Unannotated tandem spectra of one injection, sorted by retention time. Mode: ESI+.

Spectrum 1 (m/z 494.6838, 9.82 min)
158.958 272
210.113 83
226.950 999
284.158 85
288.920 157
362.931 171
382.299 123
453.816 83
489.809 77
492.552 107

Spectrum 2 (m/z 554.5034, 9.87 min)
162.937 686
202.902 731
320.859 686
422.889 910
462.203 701
486.871 686
537.507 716
544.377 761
545.622 791
552.384 999

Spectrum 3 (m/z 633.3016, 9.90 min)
158.964 309
226.949 960
227.949 150
228.960 143
294.939 141
362.924 999
430.912 736
498.904 245
598.899 256
631.431 246

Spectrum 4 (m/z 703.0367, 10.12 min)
158.963 199
226.949 999
294.933 191
362.922 314
374.651 119
429.767 143
430.911 961
498.894 603
566.890 404
601.493 129

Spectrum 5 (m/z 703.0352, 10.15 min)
158.963 123
226.949 732
362.923 352
411.102 80
430.912 999
498.897 267
499.901 93
566.882 132
607.661 83
700.146 95

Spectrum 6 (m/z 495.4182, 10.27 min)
158.963 221
226.949 999
288.917 77
294.933 73
362.924 234
430.912 61
441.336 49
471.790 71
488.598 69
492.552 100

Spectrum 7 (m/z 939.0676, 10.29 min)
158.962 85
226.948 231
466.534 999
467.538 413
495.309 75
522.594 74
599.734 72
802.802 80
861.237 72
895.918 85

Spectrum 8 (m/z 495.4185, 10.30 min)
158.961 186
226.951 999
243.171 61
318.805 62
362.925 131
430.911 79
453.786 80
471.795 73
493.234 78
493.557 63

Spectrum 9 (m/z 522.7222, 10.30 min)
135.005 458
252.874 739
330.855 479
345.373 489
388.846 999
413.268 708
435.523 614
454.288 645
474.306 458
475.829 604

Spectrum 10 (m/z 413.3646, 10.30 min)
157.923 313
226.979 408
259.219 330
301.143 999
318.366 348
372.161 339
374.337 321
410.472 869
411.309 513
411.479 756

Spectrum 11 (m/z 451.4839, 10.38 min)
147.078 520
158.961 458
301.209 541
319.777 593
320.867 842
366.892 468
388.097 572
413.267 999
414.018 489
422.378 500

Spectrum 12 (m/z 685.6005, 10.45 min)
158.960 611
340.360 641
348.281 701
362.920 999
384.380 656
434.870 715
456.857 835
513.158 611
573.754 611
681.128 611

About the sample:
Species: Cyanobacteria
MS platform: maXis
Preparation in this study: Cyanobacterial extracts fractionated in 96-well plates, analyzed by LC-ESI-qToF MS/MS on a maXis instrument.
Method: LC-ESI-qToF MS/MS, maXis
Title: Cyanobacteria
Accession: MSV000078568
